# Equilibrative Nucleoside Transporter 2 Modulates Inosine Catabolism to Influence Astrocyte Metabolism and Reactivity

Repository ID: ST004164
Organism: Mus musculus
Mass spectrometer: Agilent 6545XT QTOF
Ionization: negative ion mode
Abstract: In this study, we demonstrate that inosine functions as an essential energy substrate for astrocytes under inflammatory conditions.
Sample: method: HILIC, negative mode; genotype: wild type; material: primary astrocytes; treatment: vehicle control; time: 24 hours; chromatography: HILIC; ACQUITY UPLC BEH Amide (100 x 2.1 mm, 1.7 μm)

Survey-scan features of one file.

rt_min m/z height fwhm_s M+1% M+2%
3.70 503.0 1.7e3 1 - -
3.71 403.0 6.8e4 2 5 3
3.71 665.0 2.5e4 2 11 8
3.71 583.0 2.2e4 2 - -
3.71 763.0 9.8e3 2 - -
3.71 926.9 2.3e3 4 - -
3.71 585.0 2.0e3 1 - -
3.71 1024.8 8.4e2 4 - -
3.71 61.0 6.0e2 32 - -
3.71 127.0 6.0e2 7 - -
3.71 966.8 5.4e2 4 - -
3.72 141.0 8.4e5 6 3 -
3.72 223.0 9.1e4 5 3 1
3.72 567.0 4.0e4 4 7 4
3.72 485.0 3.6e4 3 6 4
3.72 747.0 1.6e4 2 11 -
3.72 829.0 6.9e3 2 15 9
3.72 911.0 2.8e3 4 24 -
3.72 993.0 2.0e3 4 23 -
3.72 307.0 1.5e3 5 - -
3.72 770.9 1.2e3 3 - -
3.72 852.9 1.1e3 5 - -
3.72 1008.9 1.1e3 2 - -
3.72 950.9 7.1e2 2 42 -
3.72 868.9 6.3e2 4 - -
3.72 1016.9 6.2e2 4 74 -
3.72 1090.9 4.7e2 2 - -
3.73 649.0 5.1e4 4 9 4
3.73 345.0 2.3e3 3 - -
3.73 934.9 7.9e2 5 - -
3.73 1075.0 6.7e2 3 - -
3.73 1083.0 4.7e2 3 - -
3.73 731.0 3.5e4 3 10 5
3.73 813.0 1.3e4 3 12 6
3.73 1001.0 9.6e2 4 - -
3.73 1157.0 4.7e2 3 - -
3.73 1026.0 3.7e2 4 - -
3.74 387.0 2.8e5 4 5 1
3.74 305.0 2.0e5 4 4 -
3.74 469.0 1.3e5 4 6 1
3.74 551.0 9.6e4 3 8 1
3.74 633.0 8.7e4 3 9 2
3.74 715.0 5.8e4 3 10 2
3.74 797.0 1.6e4 3 11 3
3.74 895.0 5.1e3 3 18 8
3.74 879.0 5.1e3 2 19 -
3.74 977.0 3.2e3 3 22 -
3.74 1059.0 1.2e3 3 - -
3.74 1043.0 8.9e2 3 - -
3.74 1141.0 7.7e2 2 - -
3.74 1067.0 5.9e2 2 - -
3.74 1010.0 5.8e2 3 - -
3.74 969.0 5.2e2 3 - -
3.74 1223.0 4.7e2 2 - -
3.75 961.0 2.6e3 2 20 -
3.75 821.0 1.3e3 3 - -
3.75 985.0 9.5e2 3 - -
3.75 903.0 8.3e2 3 - -
3.75 591.0 4.3e2 3 - -
3.76 575.0 2.9e3 3 - -
3.76 657.0 2.4e3 3 - -
3.76 493.0 2.0e3 4 - -
3.76 739.0 2.0e3 3 - -
3.76 837.0 1.9e3 4 18 -
3.76 509.0 1.3e3 4 - -
3.76 919.0 1.2e3 4 22 -
3.77 345.0 4.1e3 2 - -
3.77 411.0 3.7e3 4 - -
3.77 329.0 3.4e3 4 - -
3.77 591.0 2.4e3 5 - -
3.77 673.0 2.2e3 4 - -
3.77 263.0 2.1e3 5 - -
3.77 755.0 1.7e3 4 - -
3.77 427.0 1.5e3 5 - -
3.77 97.0 6.9e2 6 - -
3.78 509.0 1.3e3 6 - -
3.78 525.0 1.1e3 2 - -
3.78 181.0 1.5e3 4 - -
3.78 427.0 1.4e3 3 - -
3.78 606.9 1.2e3 3 - -
3.78 786.9 6.2e2 2 - -
3.78 704.9 5.1e2 2 - -
3.78 599.0 4.0e2 2 - -
3.79 99.0 2.2e3 7 - -
3.79 525.0 7.4e2 7 - -
3.79 622.9 6.9e2 3 - -
3.79 337.0 4.9e2 3 - -
3.79 458.9 3.8e2 4 - -
3.80 157.0 5.0e3 7 - -
3.80 247.0 1.5e3 5 - -
3.81 345.0 1.3e3 5 - -
3.81 279.0 5.8e2 2 - -
3.81 540.9 4.9e2 4 - -
3.83 119.0 5.9e3 3 8 -
3.84 360.9 9.7e2 7 - -
3.84 217.0 4.3e2 11 - -
3.87 115.0 4.2e2 9 - -
3.88 278.9 5.5e2 11 - -
3.89 195.0 3.8e2 3 - -
3.91 61.0 5.3e2 25 - -
